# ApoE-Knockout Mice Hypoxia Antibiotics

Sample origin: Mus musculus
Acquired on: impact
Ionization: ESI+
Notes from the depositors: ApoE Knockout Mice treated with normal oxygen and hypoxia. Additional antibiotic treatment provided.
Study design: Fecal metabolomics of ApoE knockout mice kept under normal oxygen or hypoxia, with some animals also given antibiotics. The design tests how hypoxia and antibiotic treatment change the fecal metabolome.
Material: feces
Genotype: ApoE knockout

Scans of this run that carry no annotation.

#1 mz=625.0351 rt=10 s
[331.956,2]
[351.960,2]
[393.971,5]
[413.978,3]
[415.972,2]
[455.986,4]
[475.996,5]
[477.990,8]
[540.006,15]
[541.009,4]
[558.017,6]
[622.028,100]
[623.031,40]

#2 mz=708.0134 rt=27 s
[354.016,8]
[373.970,13]
[393.988,11]
[398.359,10]
[520.002,10]
[540.004,14]
[541.020,12]
[549.444,8]
[558.142,9]
[562.011,10]
[582.013,27]
[602.024,100]
[603.021,15]
[604.026,10]
[622.043,15]
[639.835,12]
[641.945,8]
[657.992,8]
[668.007,10]
[669.995,20]
[677.958,10]
[685.976,30]
[688.021,12]
[688.956,8]
[690.001,11]
[691.012,14]
[705.981,69]
[708.014,33]

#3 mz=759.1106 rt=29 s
[97.028,3]
[121.065,31]
[122.069,6]
[138.090,8]
[224.080,2]
[373.956,2]
[377.960,3]
[387.069,2]
[411.688,2]
[416.035,2]
[440.692,2]
[477.977,4]
[493.389,2]
[519.445,2]
[534.066,3]
[539.993,3]
[552.960,3]
[557.999,4]
[574.118,3]
[608.510,2]
[621.934,5]
[622.026,100]
[622.317,2]
[622.943,4]
[623.031,13]
[624.035,2]
[755.861,3]
[756.951,2]

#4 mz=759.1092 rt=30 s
[91.052,3]
[103.053,3]
[121.044,5]
[121.064,33]
[122.069,5]
[138.091,17]
[139.096,5]
[235.970,3]
[277.021,3]
[279.040,3]
[319.986,3]
[415.970,3]
[477.006,3]
[540.002,3]
[547.942,3]
[562.209,3]
[573.188,3]
[582.633,3]
[602.026,4]
[621.803,4]
[621.920,4]
[622.028,100]
[622.964,4]
[623.031,18]
[624.028,4]
[641.610,3]
[737.940,3]
[756.956,3]

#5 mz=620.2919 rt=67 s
[125.992,4]
[247.933,4]
[269.938,10]
[289.944,14]
[291.939,5]
[329.957,4]
[331.953,15]
[333.950,5]
[351.960,11]
[353.958,5]
[371.964,5]
[373.963,5]
[393.971,26]
[395.966,7]
[413.978,20]
[414.962,5]
[415.971,16]
[416.961,5]
[455.988,22]
[456.997,5]
[457.982,10]
[475.992,29]
[477.989,45]
[478.985,6]
[540.006,100]
[541.011,11]
[558.014,36]
[559.016,5]

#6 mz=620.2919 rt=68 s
[125.991,4]
[245.937,4]
[248.980,4]
[289.946,11]
[290.927,4]
[291.937,4]
[292.923,4]
[309.950,4]
[311.947,6]
[329.959,5]
[331.953,14]
[333.950,5]
[351.961,8]
[352.947,4]
[353.954,5]
[373.965,4]
[393.971,26]
[413.977,16]
[415.973,18]
[416.959,4]
[455.986,23]
[457.984,6]
[475.994,26]
[477.989,42]
[478.984,6]
[540.006,100]
[541.008,12]
[558.017,35]

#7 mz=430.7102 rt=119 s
[86.095,7]
[120.083,4]
[130.065,6]
[133.104,3]
[147.115,5]
[150.093,3]
[157.077,34]
[158.081,6]
[159.091,4]
[169.073,4]
[171.090,4]
[173.135,4]
[185.073,4]
[186.086,3]
[187.110,5]
[188.069,4]
[203.083,100]
[204.085,14]
[208.071,3]
[212.120,3]
[266.073,3]
[268.091,6]
[270.161,7]
[284.090,5]
[312.082,10]
[316.167,8]
[329.106,15]
[345.102,3]

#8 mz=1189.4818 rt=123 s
[337.252,14]
[460.251,9]
[462.267,100]
[463.269,27]
[464.266,6]
[478.261,28]
[479.264,8]
[480.277,79]
[481.281,18]
[482.278,4]
[496.272,13]
[498.288,63]
[499.288,17]
[500.287,5]
[514.282,13]
[515.285,5]
[516.297,13]
[517.301,4]
[1011.560,4]
[1013.572,10]
[1014.576,6]
[1029.566,8]
[1030.573,5]
[1031.587,14]
[1032.588,6]
[1109.527,4]
[1111.541,8]
[1112.538,4]

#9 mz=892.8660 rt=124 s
[126.022,3]
[208.065,4]
[227.144,3]
[319.241,5]
[335.237,4]
[337.252,24]
[338.254,4]
[460.251,8]
[461.256,3]
[462.266,100]
[463.269,30]
[464.267,8]
[478.261,18]
[479.264,5]
[480.276,42]
[481.278,11]
[482.277,3]
[496.269,4]
[498.287,24]
[499.291,7]
[500.289,3]
[514.282,5]
[516.297,6]

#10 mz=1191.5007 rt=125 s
[337.253,11]
[338.254,3]
[460.250,3]
[462.267,100]
[463.270,27]
[464.268,8]
[478.261,8]
[479.264,3]
[480.277,66]
[481.280,21]
[482.278,5]
[496.272,3]
[498.287,60]
[499.290,16]
[500.288,5]
[514.282,5]
[516.297,13]
[517.301,5]
[1013.577,12]
[1014.576,7]
[1015.576,4]
[1031.586,10]
[1032.590,8]
[1033.590,4]
[1093.533,3]
[1111.542,8]
[1112.546,5]
[1113.549,4]

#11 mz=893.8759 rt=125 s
[126.022,3]
[208.063,3]
[227.144,5]
[319.240,4]
[337.252,24]
[338.255,6]
[460.249,5]
[462.266,100]
[463.269,34]
[464.267,10]
[478.262,8]
[480.277,44]
[481.278,14]
[482.277,4]
[498.286,28]
[499.288,8]
[500.290,2]
[514.284,3]
[516.297,5]

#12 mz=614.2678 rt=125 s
[126.022,11]
[148.004,2]
[159.118,3]
[185.133,3]
[199.148,3]
[208.065,9]
[209.132,4]
[213.163,4]
[227.144,6]
[227.179,3]
[241.196,3]
[295.205,2]
[319.243,12]
[320.243,2]
[337.252,34]
[338.256,9]
[352.159,2]
[462.266,100]
[463.269,25]
[464.266,8]
[480.275,16]
[481.278,4]
[498.286,4]

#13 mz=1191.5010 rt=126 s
[337.253,10]
[338.254,4]
[460.250,2]
[462.267,100]
[463.270,25]
[464.270,8]
[478.261,5]
[480.277,70]
[481.279,23]
[482.279,7]
[498.287,61]
[499.290,16]
[500.286,4]
[514.284,2]
[516.299,16]
[517.300,4]
[995.561,3]
[1013.574,11]
[1014.579,8]
[1015.580,3]
[1031.584,13]
[1032.589,8]
[1033.584,3]
[1093.535,3]
[1094.534,2]
[1111.546,9]
[1112.548,5]
[1113.546,2]

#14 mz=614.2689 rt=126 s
[126.022,10]
[145.102,2]
[159.119,4]
[185.133,4]
[199.149,4]
[208.064,9]
[209.132,5]
[213.165,5]
[225.161,3]
[227.144,9]
[227.180,5]
[241.194,3]
[309.259,2]
[319.242,12]
[320.245,4]
[337.252,41]
[338.254,12]
[352.157,3]
[462.266,100]
[463.269,31]
[464.266,10]
[465.272,2]
[480.277,16]
[481.277,5]
[482.278,2]
[498.288,5]
[502.256,2]
[536.238,3]

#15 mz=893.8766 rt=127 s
[126.022,4]
[208.064,4]
[227.144,3]
[319.241,6]
[335.238,2]
[337.253,26]
[338.256,6]
[460.250,3]
[462.267,100]
[463.269,28]
[464.266,11]
[478.259,4]
[479.266,2]
[480.276,49]
[481.278,11]
[482.275,4]
[498.287,26]
[499.288,10]
[516.297,6]

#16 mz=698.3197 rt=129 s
[132.080,2]
[180.103,5]
[271.144,2]
[283.146,2]
[284.148,2]
[301.155,8]
[302.158,2]
[303.168,6]
[325.154,3]
[408.158,7]
[410.172,4]
[450.169,100]
[451.173,36]
[452.173,10]
[453.171,2]
[571.217,4]
[573.235,24]
[574.242,18]
[575.249,17]
[576.255,10]
[577.260,3]
[696.302,7]
[698.318,57]

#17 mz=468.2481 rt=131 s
[105.068,7]
[110.068,10]
[126.023,13]
[126.091,7]
[145.103,10]
[147.116,19]
[155.085,7]
[163.109,6]
[166.085,18]
[173.130,9]
[179.095,6]
[180.103,26]
[184.069,8]
[195.116,7]
[199.148,10]
[213.168,7]
[254.194,7]
[255.177,7]
[272.148,10]
[285.159,35]
[286.164,7]
[287.200,7]
[297.121,9]
[343.166,27]
[344.171,100]
[345.146,31]
[345.179,58]
[468.244,8]

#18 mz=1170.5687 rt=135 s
[303.172,3]
[343.166,12]
[344.169,5]
[460.251,5]
[462.267,10]
[463.271,3]
[464.284,6]
[465.278,4]
[467.236,8]
[468.247,6]
[469.262,3]
[478.260,8]
[479.262,3]
[480.281,5]
[481.280,3]
[496.275,2]
[498.286,5]
[499.288,3]
[516.261,2]
[520.302,4]
[589.303,3]
[591.178,3]
[591.315,100]
[592.239,3]
[592.319,41]
[593.330,78]
[594.336,23]
[595.345,10]

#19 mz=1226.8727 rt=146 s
[337.253,5]
[355.264,69]
[356.267,15]
[373.275,100]
[374.277,22]
[375.280,3]
[391.284,16]
[392.288,5]
[409.294,4]
[817.579,5]
[818.582,3]

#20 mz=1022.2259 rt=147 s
[159.117,6]
[173.132,3]
[207.138,3]
[337.251,6]
[343.262,3]
[355.263,94]
[356.266,24]
[357.271,3]
[373.273,100]
[374.276,28]
[375.280,6]
[391.285,13]
[392.285,6]
[409.293,2]
[818.581,3]

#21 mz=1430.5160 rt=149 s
[337.254,4]
[353.248,6]
[355.263,40]
[356.266,10]
[371.258,18]
[372.262,5]
[373.273,100]
[374.277,27]
[375.279,6]
[389.268,21]
[390.271,7]
[391.283,47]
[392.288,17]
[407.279,59]
[408.282,18]
[409.287,5]
[815.567,11]
[816.567,6]
[817.580,22]
[818.584,14]
[819.583,3]

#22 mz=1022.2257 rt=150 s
[159.118,2]
[337.253,7]
[338.256,2]
[355.264,63]
[356.266,14]
[357.270,2]
[371.258,2]
[373.274,100]
[374.277,24]
[375.280,3]
[389.267,3]
[391.284,57]
[392.287,14]
[393.289,2]
[407.279,3]
[817.579,3]
[818.582,2]

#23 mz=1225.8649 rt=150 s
[337.253,5]
[353.248,5]
[355.264,49]
[356.267,12]
[371.258,14]
[372.261,4]
[373.275,100]
[374.277,23]
[375.281,4]
[389.269,13]
[390.272,3]
[391.285,76]
[392.287,18]
[393.289,3]
[407.279,21]
[408.282,6]
[817.580,10]
[818.582,5]

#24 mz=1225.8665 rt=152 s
[337.252,5]
[353.247,3]
[355.264,50]
[356.266,13]
[371.258,13]
[372.260,4]
[373.274,100]
[374.277,23]
[375.280,4]
[389.269,9]
[390.272,3]
[391.284,73]
[392.287,16]
[393.290,3]
[407.278,16]
[408.282,4]
[817.577,8]
[818.583,4]

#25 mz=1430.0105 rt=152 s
[337.253,4]
[338.253,3]
[355.263,48]
[356.265,14]
[357.268,2]
[371.258,13]
[372.259,5]
[373.274,100]
[374.277,27]
[375.279,4]
[389.268,11]
[390.275,2]
[391.284,97]
[392.287,29]
[393.292,5]
[407.278,22]
[408.284,6]
[815.563,4]
[816.569,3]
[817.580,21]
[818.581,12]
[819.582,3]

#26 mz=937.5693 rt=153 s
[159.114,4]
[313.212,2]
[337.254,3]
[343.258,3]
[353.245,5]
[355.262,18]
[356.265,7]
[371.257,14]
[373.273,25]
[374.279,5]
[377.287,3]
[389.267,6]
[390.266,2]
[391.282,13]
[395.293,18]
[396.299,4]
[397.309,30]
[398.314,7]
[407.279,4]
[408.280,2]
[411.290,3]
[413.305,100]
[414.307,26]
[415.318,30]
[416.323,8]
[431.315,8]

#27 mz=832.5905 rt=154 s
[161.133,5]
[325.252,5]
[335.234,7]
[337.250,11]
[343.262,7]
[353.248,68]
[354.252,19]
[355.263,62]
[356.268,15]
[371.258,100]
[372.259,30]
[373.273,54]
[374.277,14]
[389.268,90]
[390.273,28]
[391.281,31]
[392.287,7]
[407.277,70]
[408.281,21]
[424.307,16]
[426.319,6]
[427.241,6]
[429.261,48]
[430.264,7]
[431.271,6]
[631.401,7]
[632.406,6]
[632.915,5]

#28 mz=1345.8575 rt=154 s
[337.253,4]
[355.262,26]
[356.267,8]
[371.258,11]
[373.272,51]
[374.274,10]
[389.268,12]
[391.283,32]
[392.286,12]
[395.295,8]
[396.295,7]
[397.309,37]
[398.313,12]
[407.277,12]
[408.279,5]
[409.296,7]
[411.297,7]
[413.305,100]
[414.307,34]
[415.320,97]
[416.322,18]
[417.329,6]
[431.316,28]
[432.321,5]
[433.326,6]
[529.287,7]
[839.599,5]
[841.609,8]

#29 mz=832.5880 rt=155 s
[159.119,5]
[335.237,12]
[337.249,4]
[343.263,6]
[353.248,58]
[354.249,13]
[355.263,45]
[356.266,11]
[371.258,67]
[372.262,18]
[373.273,100]
[374.277,27]
[375.279,5]
[387.254,4]
[389.267,71]
[390.269,19]
[391.283,18]
[392.285,4]
[405.265,9]
[407.279,26]
[408.279,7]
[424.305,19]
[425.306,6]
[426.320,17]
[427.321,6]
[429.260,41]
[430.264,5]
[431.276,8]

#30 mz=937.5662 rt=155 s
[118.088,5]
[215.186,3]
[231.174,4]
[247.164,5]
[255.213,3]
[287.200,4]
[337.257,3]
[353.245,5]
[355.263,23]
[356.267,7]
[373.274,100]
[374.277,12]
[375.285,4]
[389.272,7]
[391.282,4]
[395.291,11]
[396.296,4]
[397.310,52]
[398.315,10]
[399.329,7]
[409.280,5]
[413.305,57]
[414.308,19]
[415.320,51]
[416.325,9]
[431.318,4]
[452.374,3]
[533.342,4]

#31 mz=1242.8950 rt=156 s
[355.264,7]
[356.267,2]
[373.275,100]
[374.278,23]
[375.280,3]
[391.285,9]
[392.287,2]
[426.322,28]
[427.325,7]
[431.277,4]
[799.570,4]
[800.573,3]
[817.581,21]
[818.584,10]
[819.586,3]

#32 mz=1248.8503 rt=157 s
[355.264,14]
[356.267,8]
[357.269,2]
[373.274,69]
[374.277,59]
[375.280,16]
[391.285,8]
[392.287,5]
[426.321,21]
[427.324,18]
[428.326,7]
[429.259,3]
[431.277,100]
[432.281,31]
[433.283,4]
[449.288,21]
[450.290,5]
[799.568,2]
[800.573,4]
[801.577,2]
[817.582,6]
[818.583,15]
[819.589,12]
[820.589,4]
[839.563,26]
[840.565,15]
[841.568,6]

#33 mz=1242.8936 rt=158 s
[355.264,15]
[356.267,4]
[373.275,100]
[374.277,24]
[375.280,3]
[391.285,9]
[392.286,3]
[426.321,39]
[427.325,9]
[429.260,2]
[431.276,9]
[449.286,2]
[799.570,4]
[800.573,2]
[817.580,21]
[818.583,10]
[819.585,3]

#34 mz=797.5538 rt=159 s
[147.118,3]
[159.117,4]
[161.133,4]
[195.138,3]
[207.139,4]
[211.150,3]
[213.165,5]
[223.170,3]
[245.154,5]
[247.170,6]
[259.169,3]
[261.185,5]
[319.243,3]
[335.236,6]
[337.252,7]
[343.263,5]
[353.248,23]
[354.250,5]
[355.264,100]
[356.267,23]
[357.273,5]
[371.258,18]
[372.261,4]
[373.273,85]
[374.276,22]
[389.268,27]
[390.272,8]
[391.278,3]

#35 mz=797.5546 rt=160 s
[159.117,4]
[161.133,4]
[193.122,3]
[195.139,4]
[207.139,5]
[211.148,3]
[213.163,4]
[221.153,3]
[231.175,3]
[245.155,6]
[247.169,8]
[335.237,7]
[336.238,3]
[337.254,9]
[343.262,7]
[353.248,27]
[354.249,4]
[355.263,91]
[356.266,24]
[357.274,10]
[371.257,18]
[372.260,5]
[373.273,100]
[374.277,19]
[375.278,3]
[389.267,24]
[390.269,4]
[391.281,3]

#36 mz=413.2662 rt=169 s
[81.035,6]
[85.027,5]
[95.086,6]
[105.064,9]
[107.080,6]
[108.075,5]
[120.082,6]
[130.062,5]
[131.086,7]
[133.096,7]
[135.115,5]
[145.103,9]
[147.118,10]
[149.131,6]
[159.117,10]
[162.127,5]
[163.087,5]
[179.152,5]
[195.143,5]
[203.183,6]
[205.160,6]
[211.147,5]
[239.180,6]
[357.278,10]
[394.211,7]
[399.199,11]
[411.263,5]
[413.266,100]

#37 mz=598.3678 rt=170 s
[124.075,3]
[126.090,2]
[166.084,2]
[180.103,100]
[181.107,26]
[182.106,4]
[303.171,13]
[304.173,9]
[305.183,3]
[470.258,3]

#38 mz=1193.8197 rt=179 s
[413.267,100]
[414.270,25]
[415.274,5]
[431.278,11]
[803.542,13]
[804.542,6]

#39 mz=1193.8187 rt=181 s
[391.286,2]
[411.252,24]
[412.205,2]
[412.255,11]
[413.266,100]
[414.207,2]
[414.268,34]
[415.272,7]
[431.275,8]
[432.276,2]
[468.303,4]
[801.526,2]
[803.539,14]
[804.547,7]
[805.559,4]

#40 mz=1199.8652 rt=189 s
[357.277,5]
[358.279,2]
[411.246,3]
[413.265,22]
[414.266,7]
[415.191,3]
[415.281,100]
[416.286,31]
[417.287,3]
[431.279,2]
[433.293,10]
[434.299,6]
[807.569,5]
[808.566,4]

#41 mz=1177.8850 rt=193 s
[339.269,7]
[357.281,100]
[358.283,40]
[359.285,3]
[375.290,22]
[376.293,5]
[767.579,2]
[785.591,15]
[786.593,7]

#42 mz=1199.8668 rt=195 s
[413.266,25]
[414.270,7]
[415.282,100]
[416.285,25]
[417.289,4]
[433.292,24]
[434.295,5]
[807.572,14]
[808.575,10]
[809.578,2]

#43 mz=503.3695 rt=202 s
[91.056,8]
[104.105,13]
[117.064,6]
[143.088,11]
[145.104,9]
[146.982,11]
[160.115,6]
[161.130,6]
[161.148,7]
[165.128,7]
[168.986,8]
[184.077,10]
[206.005,8]
[232.963,7]
[299.251,24]
[321.258,7]
[339.266,11]
[361.279,8]
[388.089,6]
[420.124,7]
[420.176,19]
[421.179,8]
[435.245,11]
[445.231,16]
[446.237,7]
[470.371,7]
[485.362,14]
[503.369,100]

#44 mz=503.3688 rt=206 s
[140.071,7]
[163.107,9]
[165.092,9]
[171.123,12]
[172.091,7]
[184.073,13]
[189.170,7]
[204.163,9]
[204.912,11]
[209.150,13]
[245.202,9]
[283.978,9]
[284.253,9]
[299.259,15]
[300.283,11]
[321.259,8]
[323.167,9]
[337.278,9]
[339.254,8]
[356.186,9]
[411.198,8]
[442.135,8]
[445.192,7]
[445.222,12]
[485.356,21]
[486.358,7]
[501.355,16]
[503.369,100]

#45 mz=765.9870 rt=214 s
[86.098,5]
[98.106,3]
[104.108,100]
[105.112,15]
[146.982,7]
[184.075,20]
[198.090,4]
[240.105,4]
[313.278,12]
[449.201,3]
[459.249,76]
[460.253,19]
[461.256,5]
[476.770,4]
[478.331,10]
[485.778,3]
[486.279,7]
[496.343,18]
[515.314,17]
[515.814,8]
[516.326,4]
[518.320,68]
[519.262,3]
[519.323,24]
[523.807,4]
[762.980,10]
[763.475,12]
[763.970,7]

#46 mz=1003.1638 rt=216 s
[104.107,36]
[105.110,2]
[184.075,38]
[258.112,2]
[459.249,35]
[460.252,10]
[478.331,11]
[496.340,100]
[497.343,25]
[498.346,7]
[508.339,3]
[510.356,3]
[518.321,80]
[519.254,3]
[519.324,25]
[520.325,4]
[599.441,2]
[991.667,18]
[992.675,11]
[993.676,3]

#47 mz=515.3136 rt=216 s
[86.097,5]
[104.108,39]
[105.110,3]
[146.982,25]
[164.994,3]
[176.992,3]
[184.074,2]
[216.980,2]
[240.102,2]
[313.273,29]
[314.278,4]
[415.222,4]
[459.248,100]
[460.252,11]
[478.329,3]

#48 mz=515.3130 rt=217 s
[86.095,4]
[104.108,33]
[146.983,22]
[164.993,3]
[184.074,3]
[216.979,3]
[313.274,28]
[314.277,4]
[415.224,5]
[459.248,100]
[460.251,10]
[478.324,3]

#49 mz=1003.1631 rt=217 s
[86.094,4]
[104.107,36]
[105.108,5]
[184.075,38]
[185.082,2]
[186.073,2]
[258.110,2]
[459.247,27]
[460.250,6]
[478.326,8]
[496.340,100]
[496.454,2]
[497.342,37]
[498.343,5]
[508.335,2]
[510.353,4]
[518.320,81]
[519.325,23]
[520.334,5]
[599.442,3]
[991.665,18]
[992.671,12]
[993.680,6]

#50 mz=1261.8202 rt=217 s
[104.107,46]
[105.110,2]
[184.073,4]
[459.246,23]
[460.252,6]
[496.338,9]
[497.349,2]
[510.359,6]
[511.365,2]
[518.321,100]
[519.324,32]
[520.327,5]
[599.436,2]
[762.980,2]
[763.497,2]
[991.673,3]
[1010.645,5]
[1011.148,5]
[1011.649,3]
[1013.652,34]
[1014.657,15]
[1015.661,5]
[1258.807,2]

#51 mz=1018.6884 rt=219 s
[104.107,11]
[184.075,100]
[185.077,5]
[459.248,6]
[460.252,3]
[478.330,3]
[496.340,50]
[497.343,12]
[498.345,3]
[518.319,11]
[519.326,10]
[520.328,3]
[522.354,34]
[523.358,10]
[1018.690,7]
